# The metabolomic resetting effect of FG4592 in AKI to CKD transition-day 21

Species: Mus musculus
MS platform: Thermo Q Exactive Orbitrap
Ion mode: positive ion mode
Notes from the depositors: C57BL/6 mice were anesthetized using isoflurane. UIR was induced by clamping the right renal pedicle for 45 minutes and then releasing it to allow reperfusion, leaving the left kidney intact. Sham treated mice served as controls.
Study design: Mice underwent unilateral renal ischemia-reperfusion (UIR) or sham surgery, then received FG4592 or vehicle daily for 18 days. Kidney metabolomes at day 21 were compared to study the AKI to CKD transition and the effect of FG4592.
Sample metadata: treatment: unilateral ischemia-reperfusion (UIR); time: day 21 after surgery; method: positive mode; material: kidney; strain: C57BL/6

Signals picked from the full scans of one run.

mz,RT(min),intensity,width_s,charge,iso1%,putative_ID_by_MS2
179.1,9.18,8.0e6,6,1,8,
130.1,9.24,5.3e6,6,-,-,
100.1,9.26,2.9e7,6,-,-,
118.1,9.26,4.2e6,62,-,-,
279.2,9.29,1.7e7,5,-,-,
149.0,9.34,1.8e7,8,-,-,
361.1,9.39,6.4e6,5,1,20,C18H21N2O6+
130.1,9.39,5.2e6,6,1,6,
279.2,9.42,1.9e7,14,-,-,
279.2,9.52,1.8e7,8,-,-,
149.0,9.54,1.8e7,9,-,-,
149.0,9.64,1.8e7,9,1,9,
83.1,9.64,7.6e6,29,-,-,C4H7N2+
218.2,9.70,1.2e7,5,-,-,
130.1,9.72,5.5e6,6,-,-,
83.1,9.80,7.4e6,29,-,-,C4H7N2+
262.2,9.82,5.1e7,5,1,15,
149.0,9.85,1.7e7,5,-,-,
100.1,9.90,3.6e7,44,1,6,
149.0,9.90,1.9e7,18,-,-,
279.2,10.03,1.8e7,6,-,-,
100.1,10.23,3.3e7,6,1,2,
149.0,10.23,1.7e7,6,-,-,
83.1,10.23,7.8e6,5,-,-,
118.1,10.23,3.9e6,32,-,-,
149.0,10.28,1.7e7,5,-,-,
279.2,10.33,2.0e7,35,-,-,
149.0,10.33,1.9e7,7,-,-,
177.1,10.36,5.1e6,6,1,7,
300.1,10.36,3.6e6,6,1,21,
149.0,10.38,2.0e7,15,-,-,
100.1,10.41,3.5e7,31,1,5,
83.1,10.41,8.2e6,15,-,-,
130.1,10.48,6.0e6,6,-,-,
171.1,10.54,4.9e6,14,1,10,
155.0,10.61,3.4e6,262,-,-,
100.1,10.66,3.5e7,15,-,-,
353.2,10.66,6.2e6,6,1,21,
279.2,10.71,1.9e7,4,-,-,
149.0,10.71,1.8e7,6,-,-,
83.1,10.71,7.9e6,5,-,-,
279.2,10.79,1.8e7,6,1,19,
83.1,10.86,8.9e6,15,-,-,
118.1,10.86,3.6e6,27,-,-,
149.0,10.92,1.9e7,17,-,-,
100.1,10.97,3.4e7,17,1,6,
130.0,10.97,6.9e6,35,-,-,
149.0,10.99,1.8e7,6,-,-,
149.0,11.07,1.8e7,6,-,-,
83.1,11.07,9.2e6,12,-,-,
279.2,11.14,1.7e7,11,-,-,
341.2,11.14,4.6e6,6,1,20,
178.1,11.17,2.8e7,5,1,19,
155.0,11.17,3.1e6,6,-,-,
279.2,11.22,2.0e7,9,-,-,
247.2,11.22,1.9e7,6,1,6,
149.0,11.22,1.9e7,8,1,10,
83.1,11.22,9.3e6,5,-,-,
246.2,11.24,4.2e7,5,-,-,
100.1,11.24,3.4e7,11,1,6,
341.2,11.27,7.5e6,6,1,11,
130.1,11.27,7.1e6,17,-,-,
296.2,11.27,4.9e6,6,1,24,
118.1,11.27,3.0e6,6,-,-,
279.2,11.30,1.9e7,8,-,-,
149.0,11.30,1.8e7,9,-,-,
295.2,11.30,9.2e6,5,-,-,
291.3,11.30,7.1e6,11,-,-,
155.0,11.30,3.0e6,67,1,12,
100.1,11.35,3.2e7,6,1,6,
149.0,11.40,1.8e7,6,-,-,
83.1,11.42,9.9e6,29,-,-,
334.3,11.42,9.1e6,8,1,18,C18H40NO4+
219.2,11.42,7.2e6,6,1,17,
130.0,11.47,6.9e6,14,-,-,
313.2,11.47,2.8e6,6,1,18,C20H29N2O+
149.0,11.52,1.8e7,6,-,-,
279.2,11.57,2.0e7,26,1,18,
149.0,11.57,1.9e7,11,-,-,
118.1,11.57,3.5e6,60,-,-,
100.1,11.62,3.1e7,8,1,6,
244.2,11.72,9.5e6,4,1,14,C13H26NO3+
266.2,11.72,7.5e6,4,1,8,C13H25NNaO3+
100.1,11.75,3.2e7,6,1,6,
315.1,11.77,5.3e6,8,1,19,C17H19N2O4+
280.2,11.77,3.5e6,59,-,-,
207.1,11.80,1.1e7,6,1,17,
190.0,11.80,3.0e6,113,-,-,
279.2,11.85,1.9e7,8,-,-,
269.2,11.85,1.4e7,6,1,20,
149.0,11.88,1.8e7,15,-,-,
212.0,11.90,5.7e6,5,1,11,
130.0,11.93,7.9e6,50,-,-,
279.2,11.95,1.8e7,8,-,-,
149.0,11.95,1.7e7,12,-,-,
279.2,12.00,1.9e7,4,-,-,
163.0,12.00,3.4e6,6,1,3,
100.1,12.03,3.4e7,11,1,5,
83.1,12.05,1.3e7,27,-,-,
100.1,12.10,3.2e7,6,-,-,
149.0,12.10,1.7e7,6,-,-,
256.3,12.13,8.3e6,21,1,18,
111.0,12.15,6.8e6,6,-,-,
100.1,12.18,3.1e7,5,-,-,
131.5,12.21,3.4e6,32,-,-,
100.1,12.23,3.1e7,9,-,-,
256.3,12.23,9.6e6,7,-,-,
111.0,12.23,8.8e6,9,-,-,
112.0,12.23,3.5e6,23,1,3,
296.3,12.26,4.3e6,4,1,29,
275.3,12.28,1.4e8,4,1,8,
83.1,12.28,1.4e7,7,1,7,
230.2,12.28,5.4e6,10,-,-,
274.3,12.30,2.3e8,4,1,0,
319.3,12.30,7.9e7,4,1,11,
340.3,12.30,1.7e7,4,1,3,
341.3,12.30,3.6e6,6,1,9,
288.3,12.33,4.2e7,6,1,21,
100.1,12.33,2.8e7,9,1,7,
111.0,12.33,9.1e6,6,-,-,
318.3,12.35,9.7e7,5,1,3,
288.3,12.35,7.2e7,7,1,12,
100.1,12.35,3.1e7,9,1,6,
363.3,12.35,2.1e7,6,1,12,
406.4,12.35,2.0e7,5,1,22,
384.3,12.35,1.5e7,6,1,20,
428.3,12.35,7.2e6,5,1,25,
140.0,12.35,2.9e6,10,1,15,
279.2,12.38,1.9e7,24,-,-,
83.1,12.38,1.4e7,15,1,8,
130.1,12.38,8.0e6,9,-,-,
288.3,12.40,1.5e8,8,-,-,
149.0,12.40,1.7e7,18,1,1,
111.0,12.40,1.0e7,7,-,-,
450.4,12.40,3.0e6,6,-,-,
288.3,12.43,9.6e7,9,-,-,
100.1,12.43,3.4e7,8,1,6,
272.3,12.43,6.4e6,4,-,-,C16H34NO2+
318.3,12.43,4.6e6,6,-,-,C21H36NO+
245.3,12.43,3.0e6,4,-,-,
288.3,12.45,3.0e7,4,-,-,
324.2,12.45,9.6e6,6,-,-,
295.2,12.45,7.7e6,6,1,19,C18H31O3+
140.0,12.45,3.4e6,14,1,13,
111.0,12.48,1.1e7,9,1,1,
110.0,12.48,4.5e6,86,-,-,
112.0,12.48,4.2e6,7,-,-,
289.3,12.50,9.8e7,6,-,-,
100.1,12.50,3.0e7,6,-,-,
279.2,12.50,2.9e7,4,1,17,
325.2,12.50,2.3e7,4,1,9,
83.1,12.50,1.3e7,7,1,8,
130.1,12.50,6.5e6,6,1,5,
326.2,12.50,4.7e6,4,-,-,
332.3,12.50,4.7e6,6,-,-,
135.1,12.50,3.8e6,6,-,-,C9H11O+
288.3,12.53,2.5e8,5,-,-,
244.3,12.53,5.9e7,5,1,15,
112.0,12.53,4.8e6,8,-,-,
163.1,12.55,9.9e6,5,1,11,C11H15O+
331.2,12.55,9.1e6,6,1,19,
353.2,12.55,7.1e6,6,-,-,
313.2,12.55,4.4e6,5,1,17,
288.3,12.58,3.9e8,12,-,-,
279.2,12.58,1.9e7,16,-,-,
118.1,12.58,2.9e6,36,1,9,
288.3,12.60,6.3e8,9,-,-,
100.1,12.60,2.9e7,6,-,-,
290.3,12.60,9.9e6,5,-,-,
214.3,12.60,5.6e6,5,-,-,
583.5,12.60,2.9e6,12,1,44,
244.3,12.63,7.8e7,5,-,-,
228.2,12.63,2.4e7,9,1,7,C13H26NO2+
384.3,12.63,8.9e6,4,-,-,C25H38NO2+
130.0,12.63,8.5e6,23,1,6,
140.0,12.63,3.8e6,8,1,4,
333.3,12.63,3.7e6,8,-,-,
286.3,12.63,2.8e6,8,-,-,C17H36NO2+
149.0,12.65,1.6e7,6,-,-,
111.0,12.65,1.4e7,17,-,-,
304.3,12.65,1.2e7,4,1,17,
250.2,12.65,4.4e6,6,1,14,
100.1,12.68,2.9e7,6,1,6,
110.0,12.68,4.9e6,15,1,12,
316.3,12.68,3.7e6,11,1,20,C18H38NO3+
496.3,12.70,1.1e7,4,-,-,
149.0,12.73,1.4e7,6,-,-,
279.2,12.75,1.7e7,6,-,-,
286.3,12.75,1.1e7,6,1,19,
325.2,12.78,2.1e7,5,1,22,
111.0,12.78,1.3e7,6,-,-,
100.1,12.80,3.4e7,15,-,-,
279.2,12.80,1.6e7,12,-,-,
496.3,12.83,9.7e7,14,1,27,
518.3,12.83,8.7e6,11,1,26,LPC 16:0; C24H50NO7P [M+Na]+
522.4,12.83,3.0e6,12,1,30,LPC 18:1; C26H52NO7P [M+H]+
303.3,12.88,5.6e7,4,1,9,
158.2,12.88,1.0e7,4,1,7,
110.0,12.88,4.2e6,4,1,14,
83.1,12.90,1.6e7,17,1,6,
